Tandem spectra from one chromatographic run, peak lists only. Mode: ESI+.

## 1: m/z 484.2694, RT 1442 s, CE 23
73.1004 <49%>
94.8767 <58%>
175.1820 <50%>
195.9143 <67%>
202.0894 <100%>
212.2549 <64%>
228.9691 <62%>
324.1707 <61%>
401.4920 <59%>
484.2765 <54%>

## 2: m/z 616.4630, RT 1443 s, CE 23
187.7769 <45%>
202.0895 <100%>
468.2122 <50%>
471.1336 <47%>
566.2032 <45%>

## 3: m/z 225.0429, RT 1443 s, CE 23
117.9751 <25%>
202.0896 <59%>
212.8453 <32%>
225.0429 <100%>

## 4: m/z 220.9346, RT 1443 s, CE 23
77.0362 <15%>
90.9766 <100%>

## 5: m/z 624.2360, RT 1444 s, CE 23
162.1709 <100%>
186.1241 <93%>
236.8738 <91%>
284.9817 <96%>
381.0380 <100%>

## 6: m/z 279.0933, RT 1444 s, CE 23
123.0611 <7%>
147.9696 <7%>
228.9677 <9%>
279.0934 <100%>

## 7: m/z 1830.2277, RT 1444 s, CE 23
784.6122 <100%>

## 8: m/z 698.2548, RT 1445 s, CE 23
93.0104 <15%>
131.1371 <16%>
202.0774 <100%>
203.9158 <18%>
221.0849 <33%>
228.9710 <16%>
241.8361 <18%>
269.0301 <20%>
284.7232 <19%>
298.8344 <16%>
308.2551 <18%>
387.1429 <16%>
582.7345 <15%>

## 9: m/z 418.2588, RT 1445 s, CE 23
51.0003 <19%>
137.9329 <21%>
181.9024 <21%>
202.0781 <100%>
203.0832 <28%>

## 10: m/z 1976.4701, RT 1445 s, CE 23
202.0781 <100%>
240.4422 <34%>
491.8957 <31%>
498.7200 <39%>
969.4242 <33%>
1071.2042 <37%>
1121.3943 <34%>
1338.1312 <37%>
1464.9752 <34%>

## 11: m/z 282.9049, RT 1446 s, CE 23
61.0169 <20%>
74.9528 <23%>
183.0462 <22%>
202.0778 <100%>
206.0215 <21%>
211.0658 <20%>

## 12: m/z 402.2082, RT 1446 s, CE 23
66.9860 <17%>
202.0777 <100%>
209.1772 <19%>
246.8593 <17%>
273.7324 <18%>
317.7694 <18%>

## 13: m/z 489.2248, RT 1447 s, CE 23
88.9784 <6%>
144.9058 <6%>
181.0855 <6%>
188.0947 <5%>
202.0679 <5%>
202.0774 <28%>
228.9660 <8%>
238.1637 <6%>
310.6881 <5%>
358.0658 <5%>
412.9181 <6%>
446.7528 <6%>
459.0601 <5%>
489.2249 <100%>

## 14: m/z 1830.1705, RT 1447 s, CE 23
150.2866 <19%>
202.0785 <100%>
203.0816 <20%>
560.8232 <21%>
660.6099 <21%>
822.4514 <24%>
1446.1996 <21%>

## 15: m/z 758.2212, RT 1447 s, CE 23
141.9972 <5%>
149.0449 <14%>
167.0554 <6%>
203.8777 <5%>
207.9130 <5%>
221.0847 <16%>
225.0438 <7%>
239.0950 <14%>
281.0512 <44%>
295.1022 <10%>
299.0614 <100%>
341.0169 <12%>
355.0707 <31%>
359.0288 <31%>
381.1901 <5%>
415.0367 <38%>
429.0883 <57%>
463.3422 <5%>
503.1063 <58%>
549.7726 <6%>
758.2228 <6%>

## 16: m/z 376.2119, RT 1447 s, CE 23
63.1969 <96%>
63.4840 <85%>
64.8603 <84%>
122.9164 <87%>
134.1328 <75%>
177.2125 <100%>

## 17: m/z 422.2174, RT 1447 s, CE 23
70.2657 <86%>
74.5134 <83%>
81.7227 <88%>
92.9576 <76%>
97.4597 <91%>
109.0593 <91%>
117.5839 <87%>
130.5612 <73%>
137.5700 <100%>
140.6047 <85%>
235.6576 <92%>
323.2083 <82%>
354.6236 <81%>

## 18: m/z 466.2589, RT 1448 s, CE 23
54.8445 <92%>
72.6446 <85%>
84.2733 <100%>
86.8057 <89%>
104.5223 <87%>
119.6183 <92%>
138.9823 <94%>
142.8995 <83%>

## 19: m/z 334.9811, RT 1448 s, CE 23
57.0831 <44%>
80.9930 <48%>
189.2408 <38%>
205.0235 <54%>
228.9683 <100%>
326.3848 <44%>

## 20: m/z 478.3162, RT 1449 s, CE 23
109.9875 <85%>
228.9669 <100%>
277.3492 <78%>
326.1407 <82%>
357.3257 <85%>
453.7382 <90%>

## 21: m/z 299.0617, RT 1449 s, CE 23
80.0022 <39%>
135.8674 <39%>
225.1279 <100%>

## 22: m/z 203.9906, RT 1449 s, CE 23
88.9786 <27%>
203.9906 <100%>

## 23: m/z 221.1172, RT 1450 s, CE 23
90.9768 <22%>
180.0383 <5%>
221.1171 <100%>

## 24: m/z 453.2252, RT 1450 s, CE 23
63.9694 <23%>
136.8662 <24%>
233.8997 <24%>
453.2241 <100%>

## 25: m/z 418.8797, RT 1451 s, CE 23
84.9285 <76%>
92.9044 <77%>
224.8857 <74%>
229.1556 <69%>
282.9083 <72%>
309.0022 <76%>
347.9667 <70%>
349.2371 <68%>
350.8933 <100%>
358.1623 <69%>
365.4119 <70%>

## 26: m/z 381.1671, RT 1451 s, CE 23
106.1462 <5%>
216.8007 <5%>
265.8690 <5%>
293.6761 <5%>
381.1673 <100%>

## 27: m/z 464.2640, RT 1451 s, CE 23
52.9101 <88%>
86.9979 <100%>
276.3345 <90%>
329.9447 <98%>

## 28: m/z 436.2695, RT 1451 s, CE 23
96.1005 <84%>
110.9149 <77%>
118.9967 <85%>
141.1747 <87%>
197.0836 <93%>
203.0712 <79%>
203.8832 <90%>
314.2460 <86%>
416.7946 <100%>

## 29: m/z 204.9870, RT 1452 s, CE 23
46.0448 <8%>
84.9599 <13%>
88.9782 <18%>
173.0978 <10%>
204.9870 <100%>

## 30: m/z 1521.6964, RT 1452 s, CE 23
179.5404 <67%>
222.5081 <74%>
285.6395 <71%>
350.9157 <72%>
409.2593 <71%>
522.7335 <67%>
624.1244 <100%>
957.9103 <73%>
1401.1552 <73%>

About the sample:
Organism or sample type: Homo sapiens
MS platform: Thermo Orbitrap Exploris 240
Preparation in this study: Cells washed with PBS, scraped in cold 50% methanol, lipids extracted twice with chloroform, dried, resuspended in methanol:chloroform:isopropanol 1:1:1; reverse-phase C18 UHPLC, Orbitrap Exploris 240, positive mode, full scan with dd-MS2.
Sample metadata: material: cultured fibroblast cells; time: 48 hours post infection; treatment: HCMV infection (TB40/E-GFP); strain: HFF-hTERT fibroblasts
Dataset: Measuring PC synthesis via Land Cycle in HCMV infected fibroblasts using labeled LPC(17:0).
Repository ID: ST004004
